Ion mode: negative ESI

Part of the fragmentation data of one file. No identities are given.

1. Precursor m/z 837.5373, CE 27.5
59.0124 4
71.0125 4
96.9588 16
101.0231 3
109.0646 6
153.1273 4
181.1224 12
195.1386 4
197.1175 12
207.1387 5
211.1334 7
223.1330 3
253.0926 17
277.2172 19
291.1964 28
293.2120 42
294.2147 4
309.2070 16
323.2224 100
324.2256 8
325.2017 21

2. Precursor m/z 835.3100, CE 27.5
58.9948 24
59.0125 5
71.0125 4
74.9897 22
79.9561 43
80.9639 18
89.0232 3
96.9588 4
101.0231 3
112.9361 16
138.9519 100
209.1178 43
227.1284 6
397.1346 7
675.3027 3
735.3287 5

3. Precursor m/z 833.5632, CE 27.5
85.0282 11
137.0960 3
171.1018 30
211.1333 9
229.1444 5
327.2175 100
328.2209 7
505.3380 4

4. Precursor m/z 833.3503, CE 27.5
59.0125 100
61.9870 15
71.0125 18
75.0075 30
78.9578 3
83.0126 3
89.0233 5
90.9702 3
96.9587 15
98.9547 4
99.0075 4
101.0234 6
113.0232 4
116.9859 3
118.9652 8
125.0234 7
146.9603 3
156.9145 3
156.9900 35
157.0106 12
277.0238 3
277.2169 18
361.0447 8
397.1351 38
407.1757 10
415.1459 10
429.1952 3
435.0813 14
453.0924 39
593.2614 6
713.3068 62
714.3104 8

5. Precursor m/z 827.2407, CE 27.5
71.0124 4
95.0126 5
107.0126 7
111.0076 5
123.0077 18
125.0233 70
136.9870 4
139.0028 8
140.0107 7
150.0313 3
151.0029 5
151.0388 4
165.0546 4
166.0625 10
166.9975 6
168.0057 11
169.0133 100
170.0165 3
181.0860 4
183.0293 10
317.0667 3
318.0740 9
332.0899 19
333.0975 19
347.0769 5
347.1148 3
387.1081 3
493.1385 5
529.1714 10
675.2294 42
676.2332 8
681.1837 3
827.2405 84

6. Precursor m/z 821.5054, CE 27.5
59.0125 7
61.9870 3
71.0125 9
79.9560 4
80.9638 8
89.0231 5
96.9588 9
97.0282 6
101.0232 7
111.0804 4
113.0231 3
165.1271 4
171.1019 6
195.1383 9
197.1176 19
211.1332 5
223.1336 8
227.1278 4
253.0926 29
275.2018 7
277.2175 4
291.1964 38
292.1982 4
293.2121 100
294.2149 9
309.2069 81
310.2105 7
585.4131 4

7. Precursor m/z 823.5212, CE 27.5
59.0125 8
71.0125 8
85.0282 8
89.0231 7
96.9589 8
97.0646 4
101.0233 6
113.0232 4
161.0447 4
171.1018 22
211.1334 16
229.1440 11
235.0821 9
253.0927 32
277.2171 83
278.2206 6
291.1965 9
309.2070 22
327.2175 100
328.2209 7
563.3085 5

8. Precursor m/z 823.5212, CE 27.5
59.0125 6
71.0125 8
85.0282 7
89.0232 3
101.0232 9
113.0232 4
161.0446 3
171.1017 19
211.1332 5
229.1438 3
235.0818 22
253.0925 20
277.2170 100
278.2208 7
309.2066 7
327.2174 56
328.2209 4

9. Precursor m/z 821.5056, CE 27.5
59.0125 6
61.9871 5
71.0125 5
89.0232 4
96.9590 4
101.0231 5
111.0805 7
169.1227 3
195.1382 8
197.1177 32
211.1331 5
223.1333 6
253.0925 30
275.2016 6
291.1965 11
293.2122 100
294.2157 7
309.2070 48
310.2106 4

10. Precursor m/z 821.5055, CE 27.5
59.0125 7
61.9870 10
71.0125 6
79.9559 4
80.9639 7
89.0232 5
96.9589 10
97.0282 3
101.0231 6
111.0806 4
161.0445 3
171.1012 4
195.1384 13
197.1176 9
211.1336 6
221.1536 4
223.1335 10
253.0925 33
275.2011 6
277.2172 4
291.1967 27
293.2122 100
294.2155 9
309.2070 84
310.2102 8

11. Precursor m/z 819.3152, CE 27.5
79.9561 14
80.9639 9
83.0489 3
96.9589 8
112.9361 100
209.1177 47
227.1283 4
819.3143 63

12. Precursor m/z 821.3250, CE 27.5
59.0125 24
71.0125 13
85.0281 4
89.0230 11
101.0232 7
106.0653 5
113.0233 5
122.0601 19
132.0445 7
134.0602 25
136.0758 5
152.0706 7
160.0631 5
162.0921 5
180.0656 8
213.1028 23
225.1031 5
237.1024 4
238.1099 4
239.1189 8
241.1340 18
251.1190 12
253.1347 5
267.1494 7
279.1138 11
285.1244 45
398.1865 3
399.1944 4
459.1772 4
640.2520 9
654.2659 7
701.3180 8
745.3091 100
746.3107 18
777.3344 45
778.3417 7

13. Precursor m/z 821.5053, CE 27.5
59.0125 6
61.9870 5
71.0125 5
89.0231 4
96.9587 3
101.0232 5
111.0804 8
161.0446 3
169.1224 4
195.1384 8
197.1176 45
211.1333 9
223.1334 6
253.0925 28
275.2018 6
291.1967 20
293.2122 100
294.2155 8
309.2070 60
310.2105 5

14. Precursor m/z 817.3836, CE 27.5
59.0125 100
141.0160 57
277.2173 6
359.2203 4
397.1350 12
437.1278 5

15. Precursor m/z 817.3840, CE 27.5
59.0125 100
61.9871 4
141.0160 59
277.2173 6
359.2206 5
397.1353 13
437.1273 4

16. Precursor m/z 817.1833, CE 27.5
71.0126 4
96.9590 17
97.0281 3
107.0127 5
123.0079 4
125.0234 90
126.0265 4
155.1068 19
169.0134 100
170.0165 4
193.0134 5
199.0971 9
665.1732 8
817.1833 28

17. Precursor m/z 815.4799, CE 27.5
59.0125 4
71.0126 3
83.0490 3
163.1116 3
209.1177 100
210.1213 5
227.1283 12
235.0820 4
253.0927 9
277.2172 75
278.2210 7
445.2069 3

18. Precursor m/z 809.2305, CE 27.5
95.0127 3
96.9588 5
107.0125 4
111.0075 3
123.0076 17
125.0234 19
139.0024 4
140.0105 3
166.9975 5
168.0053 4
169.0133 21
183.0289 7
209.1176 3
315.1224 5
451.1016 3
466.1263 6
478.1258 7
481.1502 36
482.1510 5
493.1497 17
511.1596 8
657.2184 100
658.2218 12

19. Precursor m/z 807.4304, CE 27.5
82.9130 18
96.9588 22
125.0232 26
131.0337 30
131.0699 26
169.0124 22
170.0402 20
209.1176 100
253.0910 29
293.2129 63
300.9956 31
305.3573 18
309.2080 18
807.4393 41

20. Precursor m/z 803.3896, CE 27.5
59.0125 3
61.9871 7
71.0124 3
79.9561 43
80.9639 64
96.9589 47
101.0231 2
109.0647 4
163.1116 3
207.1019 5
209.1178 24
225.1128 4
277.2170 19
803.3891 100

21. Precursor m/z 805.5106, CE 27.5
195.1383 8
223.1333 6
253.0925 17
275.2015 7
293.2120 100
294.2153 8

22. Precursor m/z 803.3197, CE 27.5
59.0123 5
71.0127 3
79.9560 20
80.9639 12
96.9588 45
101.0228 4
112.9361 100
123.0078 4
125.0232 7
169.0134 9
209.1177 24
211.1333 29
300.9981 6
803.3186 77

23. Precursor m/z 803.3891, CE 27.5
59.0124 4
61.9870 38
71.0125 4
79.9560 51
80.9639 76
95.9510 4
96.9588 62
101.0232 3
109.0650 2
207.1023 5
209.1178 16
247.0942 3
277.2170 29
278.2206 3
803.3889 100

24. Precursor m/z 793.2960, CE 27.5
73.0282 3
99.9246 10
116.9275 100
116.9712 8
117.0182 7
117.9275 5

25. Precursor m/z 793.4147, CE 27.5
59.0125 14
71.0126 28
79.9560 3
80.9636 3
89.0231 7
99.0076 5
101.0230 5
109.0647 6
125.0962 4
171.1019 44
172.1042 3
179.0550 5
181.0860 4
181.1229 4
199.0976 32
199.1335 4
201.1125 47
207.1020 20
223.0973 4
223.1827 3
225.1126 36
235.0827 5
243.1231 3
253.0929 22
277.2171 100
278.2196 9
435.1876 5
443.1921 4
461.2019 10
497.2220 4
634.2292 3
695.3990 8
721.4131 8
739.4275 6
757.4405 13

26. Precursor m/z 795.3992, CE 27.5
59.0125 100
141.0159 60
255.2328 6
337.2357 5
397.1346 9
419.1171 3
437.1275 3

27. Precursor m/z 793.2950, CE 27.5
99.9246 10
116.9274 100
116.9713 16
117.0182 4
117.9275 4

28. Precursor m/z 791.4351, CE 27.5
61.9868 10
80.9638 10
195.1650 13
209.1177 100
227.1276 12
253.0934 12
277.2171 91
413.9298 10
791.4398 27

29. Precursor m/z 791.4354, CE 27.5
74.0416 26
78.9576 38
79.9558 41
80.9637 29
96.9590 39
113.9300 30
211.1337 90
215.8716 27
222.1775 25
293.2123 64
447.2293 29
490.7524 29
791.4341 100

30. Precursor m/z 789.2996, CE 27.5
68.9944 100
69.0332 8
71.0125 39
72.9919 8
74.9527 9
87.9241 14
103.9191 68
104.9269 60
106.9425 11
112.9846 97
112.9979 15
113.0232 55
113.0348 8
114.9477 43
123.9453 12
130.9424 17
140.9636 12
142.9427 19
156.9580 13
158.9377 22
171.9454 12
172.9530 22
184.9535 26
198.9689 11
200.9487 11
277.2162 11
336.9862 9
377.0158 11
409.0080 28
451.0546 29
469.0655 44
483.0449 97
501.0527 18
729.2802 94
730.2803 19
789.3105 11

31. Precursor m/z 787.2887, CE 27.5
59.0125 4
79.9561 16
80.9639 10
83.0490 4
96.9588 17
112.9361 100
123.0077 3
125.0234 5
169.0132 8
209.1176 46
227.1272 3
300.9984 6
787.2885 68

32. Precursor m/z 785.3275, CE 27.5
59.0126 4
71.0127 3
79.9560 43
80.9639 62
83.0491 5
89.0235 2
95.0125 3
95.9511 3
96.9589 65
101.0236 3
109.0648 3
112.9361 19
123.0079 7
125.0235 6
139.0031 2
150.0308 4
163.1118 6
165.0556 2
166.9973 3
169.0135 9
183.0289 3
207.1021 7
209.1177 60
210.1207 4
225.1128 6
227.1283 5
253.0932 3
301.0015 2
347.0794 2
348.0856 2
362.1000 5
363.1080 5
375.1098 2
588.1841 5
589.1962 2
785.3311 100

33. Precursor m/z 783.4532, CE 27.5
59.0125 13
61.9870 4
71.0126 5
80.9639 10
101.0233 3
199.1330 5
209.1177 64
210.1213 4
227.1283 12
235.0820 5
253.0928 8
277.2171 100
278.2206 10

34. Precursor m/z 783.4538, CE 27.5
59.0125 33
71.0125 6
80.9640 4
101.0232 4
141.1275 5
169.1224 11
185.1175 24
199.1333 52
209.1177 9
225.1127 4
227.1284 44
253.0927 7
277.2171 100
278.2208 8
279.2324 7
445.2080 5
463.2186 4
723.4308 3

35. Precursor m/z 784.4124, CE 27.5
61.9870 100
277.2170 9
278.2207 6

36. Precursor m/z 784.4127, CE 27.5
61.9870 100
209.1185 4
225.1126 3
277.2173 7
278.2206 4

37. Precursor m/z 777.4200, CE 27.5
59.0123 6
89.0230 3
199.1335 5
201.1129 36
207.1021 5
209.1175 65
227.1283 23
235.0819 9
253.0921 14
277.2172 100
278.2211 11
445.2090 8
463.2171 7
513.3070 5
723.4348 6
777.4146 16

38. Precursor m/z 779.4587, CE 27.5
59.0125 20
71.0125 3
179.1434 3
195.1384 10
205.1228 8
223.1335 100
224.1365 5
253.0926 7
277.2171 60
278.2202 4
459.2237 15

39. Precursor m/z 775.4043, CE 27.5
59.0125 5
71.0125 4
79.9562 4
95.9511 3
96.9589 31
101.0231 3
171.1019 100
199.1325 3
201.1116 4
207.1021 7
225.1131 38
235.0818 9
253.0932 10
277.2173 96
278.2199 8
407.1930 9
443.1922 7
461.2031 10
513.3069 6
667.4070 6
721.4191 19
722.4202 5

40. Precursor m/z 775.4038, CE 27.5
59.0124 5
71.0124 5
73.0282 3
78.9577 8
96.9589 17
101.0232 4
109.0650 4
163.1113 4
171.1017 40
199.0972 15
201.1126 4
207.1020 16
225.1126 42
226.1174 3
235.0819 5
253.0929 10
277.2171 100
278.2203 6
407.1917 5
417.1778 3
443.1939 4
461.2055 11
513.3047 5
695.3997 23
696.3984 4
721.4182 26
722.4160 7
775.3945 9
